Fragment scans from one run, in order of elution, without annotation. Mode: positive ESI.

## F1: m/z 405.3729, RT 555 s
57.070; 29
67.055; 5
69.071; 5
71.086; 21
81.070; 5
85.102; 18
93.070; 58
95.086; 44
107.086; 7
111.081; 31
139.075; 100
153.091; 55
157.086; 7
167.107; 37
181.122; 29
195.138; 26
209.153; 19
223.169; 6
237.185; 4
265.216; 6
405.374; 42

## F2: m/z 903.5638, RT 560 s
465.230; 13
466.236; 10
477.264; 6
492.215; 5
493.263; 14
494.268; 9
503.245; 70
504.248; 20
521.256; 39
522.263; 9
537.251; 82
538.257; 100
539.260; 15
547.235; 23
548.240; 7
565.245; 67
566.249; 18
579.262; 6
581.276; 11
606.248; 7
607.257; 11
625.266; 10

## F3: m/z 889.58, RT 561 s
476.212; 10
485.234; 17
486.240; 24
503.244; 21
504.248; 32
505.254; 10
515.244; 23
516.248; 34
522.264; 10
531.240; 54
532.243; 100
533.246; 29
549.248; 19
550.254; 27
551.258; 11
559.235; 27
560.238; 52
561.241; 15
591.260; 14
592.265; 30
593.267; 11
610.275; 14

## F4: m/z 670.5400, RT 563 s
69.071; 8
81.070; 14
93.070; 5
95.086; 10
105.070; 6
107.086; 8
109.102; 8
111.044; 12
119.086; 7
121.101; 9
133.102; 6
135.117; 8
145.101; 5
163.111; 7
165.091; 100
166.094; 5
181.122; 19
203.106; 9
217.122; 7

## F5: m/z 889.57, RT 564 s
476.213; 11
485.233; 17
486.240; 25
503.243; 22
504.248; 33
515.243; 23
516.247; 36
517.251; 10
522.263; 11
531.239; 59
532.242; 100
533.246; 30
549.248; 18
550.253; 28
551.258; 11
559.234; 28
560.237; 54
561.240; 18
591.260; 17
592.263; 34
593.266; 12
610.274; 13

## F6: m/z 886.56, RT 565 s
459.215; 6
475.211; 10
477.225; 5
485.233; 22
486.203; 5
503.244; 34
513.228; 4
515.244; 34
521.259; 12
531.239; 100
541.223; 9
547.233; 9
548.241; 9
549.249; 25
550.257; 4
559.234; 55
591.260; 34
609.270; 13

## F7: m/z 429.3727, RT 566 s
57.071; 18
69.070; 6
71.086; 14
81.070; 6
83.086; 5
85.102; 8
95.086; 8
109.101; 6
149.096; 12
163.112; 17
165.091; 100
166.094; 6
175.112; 8
177.091; 15
191.107; 13
203.106; 12
205.122; 12

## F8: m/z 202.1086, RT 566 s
64.003; 9
79.030; 5
93.045; 6
120.056; 16
134.071; 4
161.082; 100
162.089; 4
179.092; 5
202.109; 12

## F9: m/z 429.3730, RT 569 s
57.071; 19
71.086; 17
81.070; 6
85.102; 9
95.086; 7
149.096; 12
163.112; 18
165.091; 100
166.094; 5
175.112; 7
177.091; 14
191.106; 14
205.122; 13
219.137; 6

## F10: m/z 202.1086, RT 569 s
79.030; 4
93.045; 5
120.056; 17
134.072; 4
161.082; 100
179.093; 4
202.109; 11

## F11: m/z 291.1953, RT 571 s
55.055; 41
57.034; 62
67.055; 56
69.070; 28
79.055; 44
81.070; 82
91.055; 50
93.070; 34
95.086; 37
97.101; 41
105.070; 34
107.086; 39
109.065; 34
117.070; 45
119.086; 100
125.096; 36
131.086; 60
135.081; 52
143.085; 28
145.101; 56
147.080; 85
273.184; 29

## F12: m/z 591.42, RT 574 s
81.070; 33
93.070; 61
95.086; 32
105.070; 52
107.086; 54
109.101; 25
119.085; 100
121.101; 69
131.085; 55
133.101; 53
135.117; 20
143.085; 28
145.101; 82
147.116; 27
157.101; 39
159.116; 33
169.101; 18
171.117; 23
173.132; 41
183.117; 22
197.132; 20
209.132; 21

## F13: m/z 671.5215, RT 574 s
235.130; 50
333.203; 100
334.206; 10
393.224; 42
394.227; 7

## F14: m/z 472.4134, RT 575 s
55.055; 9
57.070; 22
69.070; 19
71.086; 16
83.086; 14
85.101; 8
97.102; 13
111.117; 7
135.080; 11
147.080; 13
149.096; 20
152.107; 13
164.107; 56
165.091; 97
166.095; 6
188.107; 4
194.117; 100
195.120; 7
206.117; 99
207.121; 7
454.404; 6

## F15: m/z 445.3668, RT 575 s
55.055; 35
57.070; 100
69.070; 90
71.086; 80
81.070; 41
83.086; 67
85.102; 42
95.086; 42
97.101; 60
107.086; 22
109.101; 23
111.117; 28
135.080; 18
137.060; 88
139.075; 66
151.075; 52
165.091; 30
177.091; 24
179.070; 19
193.122; 20
417.372; 28
445.368; 20

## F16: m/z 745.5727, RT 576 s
346.247; 7
479.387; 7
685.552; 100
686.556; 22

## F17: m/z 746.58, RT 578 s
81.070; 5
95.086; 6
147.041; 15
277.177; 4
278.184; 10
318.180; 10
346.246; 5
685.552; 100
686.556; 92
687.555; 11

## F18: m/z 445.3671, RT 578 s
55.055; 28
57.071; 78
69.070; 100
71.086; 60
81.070; 47
83.086; 70
85.102; 35
93.070; 21
95.086; 46
97.102; 57
107.086; 25
109.101; 25
111.117; 27
121.101; 19
137.060; 69
139.075; 94
149.132; 21
151.075; 35
165.054; 18
165.091; 31
177.091; 16
417.371; 18

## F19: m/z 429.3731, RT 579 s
57.071; 19
69.070; 5
71.086; 16
81.070; 5
85.102; 8
95.086; 6
109.101; 4
149.096; 10
163.112; 16
164.083; 5
165.091; 100
166.094; 5
175.112; 7
177.091; 14
191.107; 14
205.122; 14
219.138; 5

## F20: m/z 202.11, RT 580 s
79.030; 5
93.045; 5
120.056; 15
134.071; 5
161.082; 100
162.086; 4
179.093; 6
202.109; 10

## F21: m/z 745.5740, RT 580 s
63.954; 5
147.041; 6
311.294; 14
685.553; 100
686.557; 21

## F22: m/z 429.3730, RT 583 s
57.071; 18
64.050; 6
71.086; 15
81.070; 6
85.102; 8
95.086; 6
149.096; 9
163.111; 16
164.083; 8
165.091; 100
166.094; 5
175.111; 6
177.091; 13
191.106; 13
205.122; 14
219.138; 5

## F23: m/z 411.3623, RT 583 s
55.055; 28
57.071; 24
69.070; 40
71.086; 15
81.070; 24
83.049; 6
83.086; 100
93.070; 7
95.086; 16
97.065; 53
97.102; 14
107.086; 7
109.065; 33
109.101; 9
119.086; 6
121.101; 8
135.117; 9
159.117; 7
161.096; 7
175.112; 10
177.163; 6
411.361; 26

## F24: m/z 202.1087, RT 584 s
79.029; 5
93.045; 6
120.056; 14
121.064; 5
161.082; 100
162.087; 5
179.093; 5
202.109; 12

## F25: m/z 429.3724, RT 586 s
57.071; 18
71.086; 13
81.070; 5
85.102; 7
95.086; 6
149.096; 10
163.112; 13
164.083; 10
165.091; 100
166.094; 7
175.112; 5
177.091; 11
191.107; 12
205.122; 13
219.138; 5

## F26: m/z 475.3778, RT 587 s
55.055; 13
57.071; 22
69.070; 29
71.086; 20
81.070; 21
83.086; 21
85.102; 10
95.086; 20
97.101; 14
109.102; 11
111.117; 9
137.059; 25
151.075; 10
165.091; 100
167.070; 22
177.091; 14
179.070; 11
189.090; 16
191.107; 13
203.107; 53
205.122; 9
217.122; 9

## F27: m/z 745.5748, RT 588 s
81.070; 5
95.086; 4
311.294; 15
684.544; 6
685.553; 100
686.557; 25

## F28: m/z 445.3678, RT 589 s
55.055; 19
57.071; 57
69.070; 71
71.086; 38
81.070; 47
83.086; 57
85.102; 18
93.070; 24
95.086; 52
97.102; 39
107.086; 26
109.101; 23
111.081; 15
111.117; 22
121.101; 16
135.117; 16
137.059; 23
139.075; 100
149.132; 15
151.075; 19
165.055; 22
165.091; 31

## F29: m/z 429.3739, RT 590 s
57.071; 19
69.070; 4
71.086; 15
81.070; 5
85.102; 8
95.086; 6
149.096; 10
163.112; 14
164.083; 10
165.091; 100
166.094; 5
175.112; 6
177.091; 13
191.107; 13
205.122; 13
219.138; 6

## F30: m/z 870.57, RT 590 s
459.218; 14
460.225; 6
519.239; 7
531.240; 4
532.246; 4
533.255; 100
592.268; 35
593.276; 100

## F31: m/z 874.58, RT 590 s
459.220; 5
460.222; 13
461.228; 12
462.232; 7
493.254; 4
520.243; 5
521.246; 4
533.255; 31
534.259; 85
535.262; 80
536.265; 17
592.269; 6
593.274; 39
594.279; 100
595.283; 95
596.286; 22

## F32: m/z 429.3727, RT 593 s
57.071; 18
69.071; 4
71.086; 12
81.070; 4
85.102; 8
95.086; 6
109.102; 4
149.096; 9
163.112; 14
164.083; 10
165.091; 100
166.094; 5
175.112; 5
177.091; 11
191.107; 11
205.122; 12
219.138; 5

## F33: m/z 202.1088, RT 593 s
79.030; 5
93.045; 6
120.056; 15
121.064; 5
161.082; 100
162.087; 5
179.092; 6
202.109; 14

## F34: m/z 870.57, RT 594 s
459.218; 15
460.225; 6
519.239; 7
531.240; 4
533.255; 100
592.269; 34
593.276; 95

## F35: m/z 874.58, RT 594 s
459.218; 6
460.222; 13
461.226; 14
462.234; 7
493.255; 5
520.241; 5
521.247; 4
533.255; 30
534.258; 85
535.261; 83
536.265; 18
592.269; 6
593.274; 43
594.278; 100
595.282; 96
596.285; 21

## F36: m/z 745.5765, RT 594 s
684.541; 14
685.553; 100
686.557; 25

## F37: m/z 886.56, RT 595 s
475.212; 38
476.212; 11
477.223; 13
485.234; 16
501.230; 9
503.246; 74
515.247; 21
521.261; 31
531.240; 83
535.233; 21
536.242; 12
547.234; 33
548.241; 29
549.251; 100
550.255; 20
559.235; 47
563.266; 11
577.245; 13
591.261; 54
607.255; 14
608.263; 35
609.271; 76

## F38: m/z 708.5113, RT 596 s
57.071; 6
383.140; 11
439.203; 48
440.207; 14
495.266; 100
496.270; 31
497.274; 4
551.328; 10
552.330; 4

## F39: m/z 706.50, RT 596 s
57.070; 6
383.140; 13
439.203; 53
440.208; 6
495.266; 100
496.269; 14
551.328; 11

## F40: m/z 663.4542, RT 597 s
57.071; 14
327.077; 10
383.140; 43
384.144; 4
439.203; 100
440.206; 12
495.266; 96
496.269; 13

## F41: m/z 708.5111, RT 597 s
57.071; 7
383.141; 15
384.145; 4
439.203; 54
440.207; 22
495.266; 100
496.269; 50
497.272; 9
551.329; 12
552.333; 8

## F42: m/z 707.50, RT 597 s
57.071; 6
383.141; 13
439.203; 53
440.207; 13
495.266; 100
496.270; 30
551.329; 11

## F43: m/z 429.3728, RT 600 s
57.071; 18
69.071; 4
71.086; 14
81.070; 6
85.102; 8
95.086; 6
149.096; 11
163.112; 15
164.083; 8
165.091; 100
166.094; 5
175.112; 5
177.091; 12
191.107; 13
205.122; 15
219.138; 5

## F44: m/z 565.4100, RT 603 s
164.083; 39
165.091; 79
175.075; 62
176.083; 62
177.091; 18
188.083; 9
189.091; 23
190.099; 10
191.106; 7
203.107; 100
204.114; 33
205.122; 25
217.122; 49
254.093; 16
254.117; 8
281.104; 49
282.111; 19
299.115; 19
300.123; 81
301.125; 8
428.365; 61
429.365; 8

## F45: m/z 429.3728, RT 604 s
57.071; 12
71.086; 10
85.102; 5
95.086; 5
149.096; 7
163.112; 10
164.083; 21
165.091; 100
166.094; 10
177.091; 10
191.107; 9
203.107; 4
205.122; 13

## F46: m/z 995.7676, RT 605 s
317.208; 20
333.203; 8
335.218; 4
367.208; 4
465.332; 17
617.456; 9
683.534; 10
685.528; 10
699.533; 8
700.537; 9
701.547; 100
702.551; 28
717.543; 62
718.541; 13

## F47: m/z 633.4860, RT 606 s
81.070; 7
147.041; 11
204.112; 72
205.116; 4
367.186; 17
451.355; 4
452.361; 3
633.484; 100

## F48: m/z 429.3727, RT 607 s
57.071; 15
71.086; 11
81.070; 5
85.102; 6
95.086; 6
149.096; 9
163.112; 12
164.083; 14
165.091; 100
166.095; 6
175.111; 4
177.091; 11
191.107; 10
205.122; 13
219.138; 4

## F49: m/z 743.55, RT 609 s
81.070; 16
109.101; 4
311.293; 7
683.536; 100
684.539; 24

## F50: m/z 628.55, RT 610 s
55.055; 15
67.055; 18
69.070; 35
81.070; 100
93.070; 45
95.086; 91
105.070; 29
107.086; 56
109.101; 70
119.086; 43
121.101; 68
123.117; 38
133.101; 31
135.117; 41
145.101; 28
147.117; 31
149.132; 41
159.117; 27
161.132; 32
163.148; 24
173.132; 23
175.148; 24

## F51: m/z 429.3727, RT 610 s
57.071; 14
69.070; 5
71.086; 15
81.070; 6
85.102; 8
95.086; 6
109.101; 5
149.096; 10
163.111; 13
164.083; 9
165.091; 100
166.094; 6
175.111; 5
177.091; 11
191.106; 12
205.122; 13
219.138; 5

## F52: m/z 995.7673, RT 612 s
317.208; 19
349.198; 4
683.538; 9
699.531; 12
700.535; 14
701.548; 100
702.549; 21
717.543; 80
718.543; 17

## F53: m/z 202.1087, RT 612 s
93.045; 5
120.056; 16
161.082; 100
162.088; 4
179.092; 5
202.109; 10

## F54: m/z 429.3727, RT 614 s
57.071; 18
69.071; 5
71.086; 13
81.070; 7
85.102; 7
95.086; 7
109.101; 5
149.096; 11
163.112; 16
164.083; 7
165.091; 100
166.094; 5
175.112; 5
177.091; 12
191.107; 12
205.122; 13
219.138; 5

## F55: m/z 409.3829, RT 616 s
69.070; 24
81.070; 49
95.086; 100
107.086; 31
109.101; 63
111.117; 13
121.102; 27
123.117; 42
133.101; 13
135.117; 25
137.132; 69
147.116; 16
149.132; 35
161.132; 16
163.148; 20
175.148; 14
189.164; 13
191.179; 13
203.180; 13
231.210; 30
271.241; 17
409.383; 12

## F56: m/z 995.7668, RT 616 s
81.070; 8
317.208; 19
333.203; 7
335.220; 6
349.197; 10
397.271; 12
617.454; 7
685.524; 8
699.527; 13
700.536; 14
701.546; 74
702.549; 17
717.543; 100
718.544; 18

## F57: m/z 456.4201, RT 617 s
60.045; 14
70.066; 4
71.086; 4
81.070; 21
85.102; 3
93.070; 5
95.086; 5
97.101; 3
105.070; 3
107.086; 4
109.101; 3
111.117; 2
121.102; 2
123.117; 3
133.101; 2
135.117; 4
147.117; 3
149.132; 3
161.132; 3
175.149; 3
397.382; 3
456.420; 100

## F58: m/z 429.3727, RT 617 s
57.071; 17
69.070; 4
71.086; 12
81.070; 7
85.102; 7
95.086; 8
109.101; 5
149.096; 10
163.112; 16
164.083; 8
165.091; 100
166.094; 5
175.112; 6
177.091; 12
191.107; 13
205.122; 12
219.138; 6
311.294; 4

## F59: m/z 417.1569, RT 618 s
57.070; 1
71.086; 1
98.097; 27
150.067; 10
151.075; 21
152.080; 5
177.091; 1
182.154; 11
191.106; 7
192.111; 1
229.818; 2
236.009; 2
336.801; 1
385.238; 1
417.157; 100

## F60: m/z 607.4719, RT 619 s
95.086; 4
323.164; 29
324.169; 4
341.174; 11
469.367; 7
519.423; 4
546.444; 12
547.452; 6
589.461; 100
590.465; 20
607.473; 56

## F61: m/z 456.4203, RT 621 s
57.071; 3
60.045; 12
69.071; 3
70.066; 6
71.086; 4
81.070; 22
83.086; 3
93.070; 6
95.086; 5
97.102; 4
105.070; 4
107.086; 5
109.102; 4
111.117; 3
121.102; 2
123.117; 3
133.101; 3
147.117; 3
161.133; 3
175.149; 2
438.410; 3
456.421; 100

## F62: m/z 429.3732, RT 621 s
57.071; 16
69.070; 4
71.086; 15
81.070; 6
85.101; 8
95.086; 9
109.101; 5
149.096; 10
163.112; 17
164.083; 7
165.091; 100
166.094; 6
175.112; 6
177.091; 15
191.106; 13
205.122; 14
219.138; 6

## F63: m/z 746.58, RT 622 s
81.070; 7
149.094; 6
164.081; 5
192.112; 13
685.553; 100
686.556; 79
687.560; 9

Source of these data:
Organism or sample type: Euphorbiaceae
Instrument: Q-Exactive Plus
Study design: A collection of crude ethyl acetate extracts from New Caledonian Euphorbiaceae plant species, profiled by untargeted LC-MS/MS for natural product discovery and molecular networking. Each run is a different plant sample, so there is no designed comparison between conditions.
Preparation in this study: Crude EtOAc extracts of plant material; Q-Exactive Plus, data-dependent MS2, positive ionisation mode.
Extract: ethyl acetate
Setting: New Caledonia
Material: plant crude extract
Method: Q-Exactive Plus, ddMS2, positive mode
Study: New Caledonian Euphorbiaceae part1
MassIVE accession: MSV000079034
